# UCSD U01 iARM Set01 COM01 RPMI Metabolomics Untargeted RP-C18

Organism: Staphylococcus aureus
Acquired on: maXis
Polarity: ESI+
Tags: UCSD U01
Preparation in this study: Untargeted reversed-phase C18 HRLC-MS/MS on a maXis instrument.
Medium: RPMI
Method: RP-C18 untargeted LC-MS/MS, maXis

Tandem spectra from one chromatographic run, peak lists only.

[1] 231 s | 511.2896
M/Z: 70.073, 72.089, 86.104, 110.079, 116.078, 120.089, 126.065, 171.158, 195.123, 217.142, 229.163, 245.125, 246.128, 255.145, 283.139, 342.192, 343.197, 358.225, 427.280, 455.278, 456.281, 472.305
Intensity: 35, 11, 12, 11, 24, 33, 11, 32, 13, 30, 15, 100, 11, 12, 48, 48, 12, 12, 22, 42, 15, 19

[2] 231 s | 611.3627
M/Z: 70.074, 86.105, 120.088, 169.142, 197.137, 201.132, 217.142, 245.123, 246.126, 295.199, 296.207, 297.211, 342.191, 355.172, 395.276, 427.282, 455.277, 456.282, 472.304, 492.332, 583.339, 584.340
Intensity: 11, 8, 10, 19, 33, 6, 6, 100, 14, 7, 31, 6, 19, 7, 16, 8, 17, 6, 6, 9, 21, 8

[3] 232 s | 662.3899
M/Z: 70.073, 86.105, 169.142, 197.138, 199.117, 229.165, 244.138, 245.123, 246.126, 296.207, 298.187, 342.192, 355.171, 369.260, 397.256, 427.281, 455.276, 496.325, 497.329, 583.339, 584.339, 593.379
Intensity: 11, 6, 6, 7, 9, 10, 8, 100, 12, 8, 21, 14, 7, 7, 24, 7, 13, 24, 7, 17, 8, 6

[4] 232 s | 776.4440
M/Z: 70.073, 120.089, 169.141, 197.137, 215.148, 229.163, 230.123, 244.138, 245.123, 246.125, 296.207, 331.172, 342.193, 344.195, 455.277, 472.301, 583.337, 584.342, 626.364, 707.427, 725.437, 726.438
Intensity: 10, 7, 7, 14, 11, 20, 24, 13, 100, 15, 18, 10, 13, 8, 14, 9, 33, 13, 11, 8, 18, 8

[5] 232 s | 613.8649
M/Z: 70.074, 86.104, 120.089, 169.142, 197.138, 201.132, 217.143, 229.163, 245.123, 246.126, 296.207, 297.209, 342.192, 355.172, 395.278, 427.282, 455.277, 456.281, 472.304, 492.331, 583.337, 584.341
Intensity: 14, 8, 9, 19, 31, 6, 6, 6, 100, 12, 31, 6, 19, 7, 16, 9, 17, 6, 7, 9, 19, 7

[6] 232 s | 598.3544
M/Z: 70.074, 116.078, 120.089, 136.083, 143.126, 171.122, 183.159, 199.118, 211.153, 217.143, 227.113, 229.164, 244.139, 245.132, 255.125, 263.148, 326.216, 337.232, 340.143, 342.189, 360.203, 583.336
Intensity: 55, 31, 27, 31, 20, 22, 30, 18, 24, 100, 28, 73, 26, 87, 18, 25, 18, 22, 32, 33, 18, 36

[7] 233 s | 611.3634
M/Z: 70.074, 86.104, 120.089, 169.142, 171.158, 183.158, 197.137, 199.152, 211.153, 217.142, 227.112, 229.164, 245.123, 246.127, 296.206, 342.191, 344.193, 395.276, 455.278, 472.303, 583.339, 584.340
Intensity: 15, 11, 11, 15, 9, 7, 26, 10, 8, 10, 10, 9, 100, 12, 27, 21, 10, 15, 17, 8, 24, 9

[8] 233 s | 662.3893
M/Z: 70.074, 86.104, 116.079, 147.085, 183.158, 197.137, 199.116, 211.152, 217.142, 223.163, 227.113, 229.164, 230.122, 244.139, 245.123, 251.160, 298.186, 342.192, 397.257, 455.278, 496.325, 583.341
Intensity: 16, 13, 9, 16, 17, 11, 10, 19, 13, 9, 9, 33, 10, 55, 100, 9, 16, 14, 19, 13, 13, 17

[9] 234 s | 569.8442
M/Z: 70.074, 86.104, 120.089, 136.083, 171.158, 183.158, 185.174, 195.121, 199.118, 211.153, 213.169, 217.143, 227.110, 229.164, 244.137, 245.124, 342.192, 358.211, 427.281, 455.278, 472.303, 555.347
Intensity: 31, 29, 33, 16, 40, 22, 42, 17, 25, 20, 44, 34, 36, 70, 16, 100, 50, 31, 23, 48, 23, 20

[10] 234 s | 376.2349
M/Z: 70.074, 91.062, 92.066, 106.073, 118.073, 145.107, 174.136, 175.139, 217.142, 218.148, 231.157, 232.156, 259.154, 263.149, 264.152, 376.234
Intensity: 3, 9, 4, 27, 22, 3, 100, 14, 20, 4, 25, 4, 7, 48, 5, 5

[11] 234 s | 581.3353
M/Z: 70.074, 86.104, 110.081, 116.078, 120.088, 136.084, 155.089, 182.054, 183.157, 197.138, 211.153, 213.095, 215.148, 223.164, 226.128, 229.163, 230.124, 230.167, 245.127, 251.161, 284.132, 326.214
Intensity: 35, 18, 17, 32, 15, 17, 13, 13, 35, 13, 26, 17, 16, 12, 19, 100, 14, 16, 14, 19, 12, 13

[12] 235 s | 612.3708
M/Z: 70.074, 72.089, 120.089, 171.158, 197.137, 199.117, 199.153, 217.143, 227.112, 229.127, 245.133, 342.192, 344.193, 345.195, 358.223, 427.283, 455.277, 456.281, 472.305, 555.345, 583.339, 584.341
Intensity: 21, 14, 20, 84, 15, 41, 100, 22, 54, 25, 35, 47, 85, 17, 17, 19, 44, 15, 21, 16, 70, 30

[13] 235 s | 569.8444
M/Z: 70.074, 86.105, 120.088, 171.157, 183.158, 185.173, 199.116, 211.153, 213.169, 217.142, 227.111, 229.165, 245.123, 246.132, 342.191, 343.195, 358.213, 427.281, 455.278, 456.280, 472.301, 555.341
Intensity: 44, 33, 35, 38, 26, 49, 28, 19, 40, 32, 34, 70, 100, 21, 71, 19, 28, 28, 55, 19, 35, 22

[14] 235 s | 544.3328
M/Z: 70.073, 110.079, 116.079, 120.090, 127.095, 155.090, 156.094, 183.158, 211.151, 217.143, 223.165, 229.163, 244.140, 245.136, 251.159, 261.144, 279.154, 302.164, 348.213, 392.240, 461.302, 462.302
Intensity: 45, 61, 86, 33, 82, 100, 15, 51, 37, 21, 20, 68, 15, 16, 43, 15, 33, 14, 58, 20, 27, 14

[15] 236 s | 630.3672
M/Z: 70.073, 86.104, 110.080, 116.079, 120.089, 155.091, 183.157, 187.116, 211.153, 215.110, 215.148, 217.141, 229.164, 230.165, 244.139, 245.126, 251.161, 255.120, 283.116, 342.191, 344.194, 583.340
Intensity: 19, 7, 13, 10, 7, 8, 17, 23, 14, 9, 7, 9, 100, 15, 15, 17, 11, 21, 15, 7, 7, 8

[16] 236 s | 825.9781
M/Z: 197.137, 199.116, 227.111, 229.127, 230.122, 244.138, 296.207, 331.171, 342.191, 344.192, 345.196, 395.276, 397.257, 455.277, 583.338, 584.340, 608.355, 626.365, 707.424, 708.425, 725.436, 726.440
Intensity: 14, 18, 35, 13, 30, 10, 24, 21, 13, 100, 21, 14, 9, 17, 50, 18, 9, 18, 19, 11, 40, 18

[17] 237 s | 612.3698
M/Z: 70.074, 72.089, 120.088, 171.157, 197.138, 199.117, 199.153, 200.155, 217.141, 227.112, 229.127, 229.163, 245.135, 342.191, 344.192, 345.197, 427.281, 455.277, 472.305, 555.341, 583.337, 584.342
Intensity: 27, 18, 26, 89, 19, 45, 100, 18, 29, 58, 31, 25, 43, 48, 83, 17, 23, 49, 21, 17, 70, 29

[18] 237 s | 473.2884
M/Z: 70.074, 86.105, 110.078, 118.073, 132.089, 145.109, 174.136, 175.139, 203.164, 215.130, 215.146, 216.128, 216.151, 229.163, 231.158, 232.161, 243.122, 259.153, 260.157, 360.202, 361.206, 473.289
Intensity: 12, 5, 7, 26, 4, 10, 97, 11, 4, 48, 56, 10, 6, 7, 100, 17, 9, 41, 12, 48, 16, 11

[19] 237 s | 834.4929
M/Z: 197.137, 199.116, 227.111, 229.127, 229.162, 230.123, 244.138, 245.125, 296.207, 331.171, 342.192, 344.192, 345.195, 395.276, 397.254, 455.277, 583.338, 584.342, 626.366, 707.426, 725.435, 726.436
Intensity: 14, 14, 28, 9, 15, 37, 32, 21, 21, 24, 9, 100, 19, 14, 9, 16, 45, 16, 17, 19, 42, 18

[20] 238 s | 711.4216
M/Z: 70.074, 197.137, 199.116, 227.111, 229.127, 245.126, 247.139, 296.207, 297.198, 298.186, 326.181, 342.191, 344.192, 345.195, 397.256, 398.259, 427.282, 455.276, 496.325, 497.328, 583.338, 584.341
Intensity: 11, 9, 41, 51, 21, 10, 12, 10, 8, 30, 8, 16, 100, 21, 37, 9, 8, 18, 36, 11, 36, 13

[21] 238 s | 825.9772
M/Z: 169.142, 197.136, 199.116, 227.111, 229.127, 229.163, 230.122, 244.138, 296.207, 331.171, 342.191, 344.192, 345.194, 395.276, 455.277, 555.345, 583.338, 584.342, 626.366, 707.423, 725.435, 726.439
Intensity: 9, 16, 17, 37, 14, 14, 31, 15, 25, 18, 13, 100, 23, 14, 17, 10, 49, 20, 17, 17, 38, 16

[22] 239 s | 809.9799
M/Z: 70.073, 183.158, 186.132, 197.137, 200.148, 211.152, 215.147, 228.143, 229.163, 230.122, 244.138, 245.124, 263.148, 264.153, 284.134, 326.218, 344.192, 360.202, 361.205, 537.314, 638.367, 700.910
Intensity: 6, 5, 7, 4, 8, 8, 5, 5, 12, 4, 5, 5, 36, 6, 5, 6, 5, 100, 23, 4, 8, 4

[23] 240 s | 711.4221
M/Z: 70.073, 86.105, 169.142, 197.136, 199.116, 227.112, 229.127, 229.164, 245.126, 247.137, 296.208, 298.186, 326.180, 342.193, 344.192, 345.197, 397.255, 455.276, 472.303, 496.325, 583.338, 584.339
Intensity: 15, 10, 10, 14, 41, 54, 26, 21, 15, 13, 11, 28, 10, 20, 100, 19, 41, 18, 10, 31, 37, 14

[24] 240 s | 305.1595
M/Z: 130.073, 131.076, 132.053, 133.053, 146.067, 156.049, 157.085, 158.068, 159.073, 159.099, 172.119, 173.080, 173.120, 174.064, 175.094, 185.080, 186.137, 198.136, 199.142, 219.083, 243.159, 287.150
Intensity: 68, 8, 100, 11, 21, 7, 43, 66, 8, 5, 12, 19, 6, 31, 22, 12, 11, 9, 5, 42, 11, 5

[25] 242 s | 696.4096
M/Z: 70.073, 86.104, 120.089, 155.127, 183.121, 195.121, 197.137, 200.148, 217.142, 228.143, 229.164, 245.123, 246.126, 308.206, 342.192, 409.255, 455.275, 472.304, 583.337, 584.339, 620.356, 638.363
Intensity: 13, 8, 10, 8, 7, 9, 8, 45, 8, 11, 10, 100, 10, 9, 21, 9, 16, 12, 31, 10, 8, 20

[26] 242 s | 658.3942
M/Z: 70.073, 120.089, 169.142, 183.157, 195.121, 197.138, 199.116, 211.153, 217.142, 227.112, 229.163, 245.123, 246.127, 296.207, 342.191, 344.192, 427.283, 455.278, 486.285, 583.338, 584.341, 638.368
Intensity: 15, 16, 11, 14, 12, 24, 12, 15, 18, 18, 18, 100, 11, 16, 30, 29, 11, 22, 10, 35, 16, 11

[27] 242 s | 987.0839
M/Z: 70.074, 148.069, 229.164, 245.122, 246.125, 342.191, 344.193, 355.172, 356.155, 373.183, 455.278, 472.304, 486.283, 549.280, 555.344, 583.339, 584.340, 638.368, 682.406, 751.452, 827.448, 828.451
Intensity: 3, 3, 9, 100, 11, 10, 3, 7, 5, 5, 12, 7, 4, 6, 4, 34, 11, 4, 3, 7, 25, 12

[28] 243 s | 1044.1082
M/Z: 245.122, 246.126, 308.206, 342.192, 355.172, 356.157, 373.182, 455.277, 472.303, 486.280, 555.343, 583.338, 584.340, 638.365, 827.448, 828.452, 829.452, 865.496, 866.498, 933.559, 1032.631, 1033.633
Intensity: 100, 12, 4, 9, 8, 4, 7, 11, 6, 4, 5, 38, 12, 8, 43, 18, 5, 6, 3, 4, 11, 5

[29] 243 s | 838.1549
M/Z: 70.073, 197.136, 226.127, 229.163, 230.123, 245.122, 246.124, 296.206, 340.171, 342.192, 344.194, 355.171, 453.257, 455.276, 472.304, 583.337, 584.341, 638.366, 653.379, 654.378, 827.450, 828.452
Intensity: 6, 5, 7, 5, 6, 100, 12, 6, 15, 13, 5, 5, 15, 13, 6, 34, 11, 11, 15, 6, 15, 8

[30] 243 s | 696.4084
M/Z: 70.074, 86.104, 120.087, 155.126, 195.122, 197.138, 200.148, 217.142, 228.143, 229.164, 245.123, 246.125, 342.192, 409.254, 427.282, 455.276, 472.302, 555.341, 583.339, 584.339, 620.354, 638.364
Intensity: 19, 12, 12, 9, 12, 9, 46, 14, 12, 28, 100, 17, 29, 11, 12, 27, 14, 10, 38, 13, 9, 26

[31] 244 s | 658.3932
M/Z: 70.074, 86.104, 120.090, 183.157, 195.121, 197.137, 211.154, 217.142, 227.111, 229.164, 245.123, 246.127, 296.206, 308.205, 342.191, 344.192, 427.280, 455.280, 486.283, 555.339, 583.336, 584.339
Intensity: 17, 8, 14, 13, 8, 14, 12, 15, 13, 19, 100, 11, 8, 8, 26, 14, 13, 22, 9, 10, 28, 11

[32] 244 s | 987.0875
M/Z: 70.073, 229.164, 230.122, 245.122, 246.127, 314.197, 342.191, 344.193, 355.172, 356.155, 373.182, 427.280, 455.277, 472.305, 486.285, 555.341, 583.338, 584.340, 638.366, 751.453, 827.447, 828.450
Intensity: 4, 7, 4, 100, 12, 5, 12, 6, 7, 4, 7, 4, 12, 6, 4, 4, 35, 12, 4, 6, 26, 11

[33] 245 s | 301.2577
M/Z: 81.079, 84.089, 85.093, 85.109, 95.095, 112.084, 129.112, 130.094, 147.120, 154.169, 155.153, 200.169, 301.258
Intensity: 5, 100, 9, 6, 8, 5, 36, 98, 33, 6, 6, 5, 5

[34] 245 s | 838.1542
M/Z: 70.073, 226.128, 227.112, 229.163, 230.123, 244.139, 245.122, 246.126, 296.207, 340.173, 342.192, 344.193, 453.257, 455.277, 472.306, 537.318, 583.337, 584.341, 638.369, 653.376, 821.439, 827.449
Intensity: 10, 9, 8, 15, 11, 8, 100, 15, 7, 15, 15, 14, 15, 16, 7, 7, 43, 14, 13, 16, 11, 16

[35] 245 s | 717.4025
M/Z: 70.073, 169.141, 183.157, 197.138, 215.148, 227.110, 229.163, 230.123, 244.139, 245.123, 246.125, 253.236, 281.233, 342.187, 344.192, 378.289, 409.221, 455.277, 477.355, 508.289, 583.338, 584.336
Intensity: 18, 33, 20, 22, 35, 24, 66, 18, 100, 98, 19, 39, 44, 22, 33, 22, 23, 26, 24, 20, 62, 21

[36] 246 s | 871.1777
M/Z: 197.136, 199.116, 226.128, 227.111, 229.127, 245.128, 296.207, 340.172, 342.191, 344.192, 345.194, 453.257, 455.276, 472.303, 555.343, 583.337, 584.340, 635.366, 636.357, 638.366, 653.377, 654.380
Intensity: 8, 14, 10, 30, 10, 7, 9, 18, 15, 100, 18, 23, 18, 9, 8, 47, 18, 8, 7, 16, 31, 12

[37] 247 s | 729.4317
M/Z: 70.074, 120.089, 155.127, 183.121, 199.116, 200.148, 227.111, 228.143, 229.127, 229.164, 245.135, 342.192, 344.193, 345.194, 455.276, 472.305, 555.340, 583.337, 584.341, 620.353, 638.364, 639.367
Intensity: 17, 13, 15, 15, 33, 97, 51, 31, 23, 13, 21, 34, 100, 18, 39, 17, 15, 76, 25, 16, 32, 15

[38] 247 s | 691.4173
M/Z: 70.074, 120.089, 183.158, 199.118, 211.152, 217.141, 227.112, 229.127, 229.162, 245.135, 308.208, 342.192, 344.193, 358.225, 409.256, 427.285, 455.275, 472.305, 486.284, 583.339, 584.337, 638.363
Intensity: 48, 22, 37, 44, 33, 25, 50, 37, 56, 40, 22, 73, 100, 23, 20, 23, 61, 26, 27, 94, 36, 30

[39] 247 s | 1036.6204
M/Z: 199.116, 227.111, 229.127, 245.123, 247.137, 326.181, 342.192, 344.192, 345.195, 454.241, 455.277, 472.253, 472.303, 530.312, 583.338, 584.340, 638.363, 751.452, 926.518, 927.521, 928.522
Intensity: 7, 21, 6, 4, 5, 3, 7, 100, 17, 5, 8, 8, 5, 3, 28, 10, 4, 7, 27, 13, 4

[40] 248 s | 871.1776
M/Z: 197.137, 199.116, 226.127, 227.111, 229.127, 230.123, 296.206, 340.172, 342.190, 344.192, 345.195, 427.281, 453.257, 454.254, 455.277, 472.303, 583.336, 584.339, 635.366, 638.365, 653.378, 654.380
Intensity: 8, 16, 10, 30, 11, 7, 10, 20, 17, 100, 17, 8, 23, 8, 17, 9, 49, 18, 9, 16, 30, 11

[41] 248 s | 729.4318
M/Z: 70.073, 120.088, 155.127, 183.122, 199.116, 200.148, 227.112, 228.143, 229.126, 229.163, 245.131, 308.205, 342.191, 344.192, 368.216, 409.256, 427.283, 455.275, 472.304, 583.336, 584.342, 638.369
Intensity: 25, 17, 17, 18, 35, 83, 51, 29, 26, 37, 23, 16, 37, 100, 16, 15, 18, 36, 23, 80, 27, 38

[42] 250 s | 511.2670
M/Z: 70.074, 130.073, 227.126, 228.129, 229.162, 255.121, 256.125, 283.117, 284.119
Intensity: 4, 9, 100, 17, 12, 88, 18, 19, 4

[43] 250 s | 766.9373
M/Z: 169.141, 197.136, 199.116, 227.111, 229.127, 292.138, 310.149, 342.192, 344.192, 345.195, 381.224, 409.219, 410.222, 455.276, 472.303, 480.293, 508.288, 509.291, 555.343, 583.337, 584.339, 607.358
Intensity: 43, 14, 18, 31, 14, 12, 34, 20, 93, 18, 52, 100, 27, 30, 14, 26, 83, 27, 12, 77, 31, 25

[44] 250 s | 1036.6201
M/Z: 199.115, 227.111, 229.126, 229.163, 245.126, 247.137, 326.181, 342.192, 344.191, 345.195, 454.241, 455.278, 472.252, 472.304, 583.338, 584.339, 585.339, 638.369, 751.446, 926.518, 927.522, 928.524
Intensity: 7, 22, 6, 4, 4, 5, 4, 8, 100, 18, 4, 11, 7, 4, 29, 11, 3, 4, 6, 29, 15, 5

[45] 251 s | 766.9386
M/Z: 169.141, 197.136, 199.116, 227.112, 229.127, 245.137, 292.139, 310.150, 342.191, 344.192, 345.194, 381.223, 409.219, 410.222, 455.277, 472.304, 480.293, 508.288, 509.292, 583.337, 584.339, 607.358
Intensity: 44, 15, 20, 34, 16, 14, 13, 42, 22, 83, 16, 54, 100, 26, 28, 13, 23, 74, 22, 67, 24, 20

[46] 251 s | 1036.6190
M/Z: 199.116, 227.111, 229.127, 229.162, 244.138, 245.122, 247.138, 326.180, 342.192, 344.191, 345.195, 454.242, 455.278, 472.251, 472.303, 583.336, 584.338, 638.365, 751.451, 926.518, 927.521, 1032.633
Intensity: 7, 20, 6, 6, 4, 4, 7, 4, 8, 100, 17, 5, 9, 7, 4, 29, 10, 4, 6, 28, 13, 4

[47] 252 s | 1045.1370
M/Z: 227.111, 229.127, 229.162, 230.123, 245.122, 247.138, 342.190, 344.192, 345.195, 355.173, 455.279, 472.256, 472.302, 583.338, 584.340, 638.366, 827.449, 828.450, 926.517, 927.521, 928.520, 1032.635
Intensity: 17, 5, 9, 6, 53, 6, 12, 100, 20, 5, 11, 6, 7, 44, 13, 6, 16, 8, 26, 13, 5, 6

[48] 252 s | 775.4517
M/Z: 70.073, 169.142, 217.142, 227.111, 229.164, 244.138, 245.124, 296.112, 310.150, 324.106, 342.190, 344.191, 381.223, 409.218, 410.222, 455.277, 480.294, 508.289, 509.292, 540.180, 583.338, 584.343
Intensity: 17, 34, 17, 42, 47, 17, 35, 45, 26, 63, 22, 100, 36, 71, 18, 26, 21, 64, 16, 18, 59, 23

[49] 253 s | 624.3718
M/Z: 229.164, 478.001, 540.017, 558.030, 622.042
Intensity: 5, 4, 11, 4, 100

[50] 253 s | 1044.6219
M/Z: 199.116, 227.111, 229.127, 229.163, 245.122, 246.125, 326.215, 342.191, 344.191, 345.196, 455.276, 472.253, 472.303, 583.336, 584.339, 638.366, 751.447, 827.445, 828.452, 926.517, 927.524, 1032.633
Intensity: 7, 22, 7, 15, 71, 8, 9, 10, 100, 20, 13, 8, 10, 52, 17, 9, 8, 22, 11, 29, 14, 10

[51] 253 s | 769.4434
M/Z: 169.142, 183.156, 197.136, 199.117, 211.153, 227.112, 229.162, 245.123, 310.150, 324.106, 342.191, 344.191, 345.193, 381.221, 409.217, 410.222, 455.274, 508.288, 509.293, 583.336, 584.339, 710.436
Intensity: 29, 16, 20, 18, 18, 32, 27, 100, 25, 15, 24, 79, 16, 35, 56, 19, 33, 51, 18, 67, 28, 17

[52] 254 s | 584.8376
M/Z: 70.072, 110.081, 116.077, 129.111, 146.044, 155.089, 164.054, 183.158, 211.153, 212.153, 215.144, 217.142, 229.164, 230.123, 231.132, 232.134, 244.135, 245.128, 259.126, 326.221, 331.210, 356.182
Intensity: 22, 7, 23, 7, 9, 10, 10, 53, 39, 8, 9, 8, 31, 15, 100, 7, 8, 10, 58, 18, 9, 16

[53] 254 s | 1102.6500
M/Z: 199.117, 227.112, 229.127, 229.163, 230.124, 245.124, 308.207, 342.192, 344.192, 345.195, 454.240, 455.274, 472.254, 583.338, 584.338, 594.339, 638.370, 926.516, 927.522, 990.564, 991.075, 1032.635
Intensity: 8, 25, 6, 10, 7, 15, 7, 7, 100, 15, 9, 14, 12, 41, 13, 6, 7, 46, 26, 6, 6, 10

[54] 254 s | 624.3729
M/Z: 477.999, 540.018, 558.029, 622.042
Intensity: 4, 11, 4, 100

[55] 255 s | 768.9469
M/Z: 70.073, 169.141, 183.158, 199.114, 211.154, 227.110, 229.127, 229.163, 230.121, 244.136, 245.122, 310.148, 342.192, 344.191, 381.227, 409.221, 410.221, 455.274, 508.289, 509.289, 583.339, 584.336
Intensity: 27, 28, 30, 26, 25, 32, 23, 65, 20, 33, 83, 32, 22, 100, 26, 98, 26, 37, 52, 28, 95, 44

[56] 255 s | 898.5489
M/Z: 70.073, 199.117, 211.152, 215.149, 227.111, 229.125, 229.163, 230.122, 230.167, 244.134, 245.124, 247.140, 326.214, 342.190, 344.190, 345.194, 360.202, 455.275, 583.334, 584.334, 869.581, 870.589
Intensity: 17, 16, 12, 14, 41, 16, 51, 25, 11, 21, 30, 12, 11, 13, 100, 17, 10, 19, 41, 11, 18, 10

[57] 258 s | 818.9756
M/Z: 70.073, 86.104, 183.156, 199.117, 211.154, 215.148, 227.112, 229.126, 229.163, 245.126, 247.136, 310.222, 344.191, 345.196, 455.277, 555.340, 583.339, 584.338, 611.371, 682.444, 710.439, 711.439
Intensity: 11, 8, 10, 18, 9, 9, 34, 14, 32, 16, 8, 10, 100, 15, 10, 7, 23, 10, 12, 7, 18, 10

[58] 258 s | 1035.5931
M/Z: 227.111, 229.165, 245.122, 246.125, 308.205, 342.191, 344.191, 345.194, 409.254, 455.275, 537.311, 583.337, 584.341, 638.363, 827.447, 828.449, 848.467, 926.515, 927.527, 933.557, 1032.630, 1033.632
Intensity: 9, 17, 100, 12, 8, 10, 37, 9, 8, 12, 8, 50, 17, 22, 38, 15, 10, 11, 8, 8, 18, 9

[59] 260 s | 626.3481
M/Z: 183.158, 206.065, 211.152, 229.164, 273.143, 283.138, 301.138, 326.218, 398.192, 479.005, 541.021, 559.034, 622.041, 623.045, 624.047
Intensity: 11, 3, 8, 16, 21, 3, 11, 4, 4, 3, 11, 4, 6, 100, 22

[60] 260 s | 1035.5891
M/Z: 227.112, 229.164, 230.123, 244.137, 245.123, 246.124, 326.215, 342.192, 344.192, 345.191, 360.196, 455.273, 456.278, 583.336, 584.336, 638.358, 827.450, 828.445, 926.518, 927.526, 1032.631, 1033.635
Intensity: 15, 21, 9, 8, 100, 11, 8, 11, 48, 8, 9, 9, 8, 47, 15, 15, 27, 20, 20, 8, 15, 11

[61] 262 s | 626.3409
M/Z: 70.074, 183.158, 211.153, 229.163, 230.166, 273.141, 282.154, 301.141, 478.003, 479.003, 541.019, 559.031, 622.040, 623.044, 624.048
Intensity: 4, 6, 4, 22, 3, 7, 5, 4, 3, 4, 10, 4, 5, 100, 26

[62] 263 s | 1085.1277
M/Z: 199.116, 227.111, 229.162, 245.121, 308.207, 342.193, 344.191, 345.193, 409.253, 455.274, 472.250, 537.315, 583.336, 584.340, 638.365, 639.367, 848.472, 926.518, 927.518, 1032.625, 1033.638, 1083.573
Intensity: 9, 22, 8, 9, 7, 8, 100, 19, 14, 9, 8, 13, 38, 14, 23, 9, 11, 37, 19, 21, 15, 20

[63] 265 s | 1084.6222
M/Z: 227.110, 229.127, 229.162, 245.123, 342.188, 344.191, 345.195, 365.228, 380.192, 409.253, 455.273, 472.254, 583.336, 584.339, 594.329, 638.362, 848.468, 926.517, 927.519, 928.522, 1032.629, 1033.627
Intensity: 16, 8, 10, 11, 6, 100, 23, 7, 7, 7, 11, 9, 39, 14, 9, 24, 9, 40, 22, 11, 18, 8
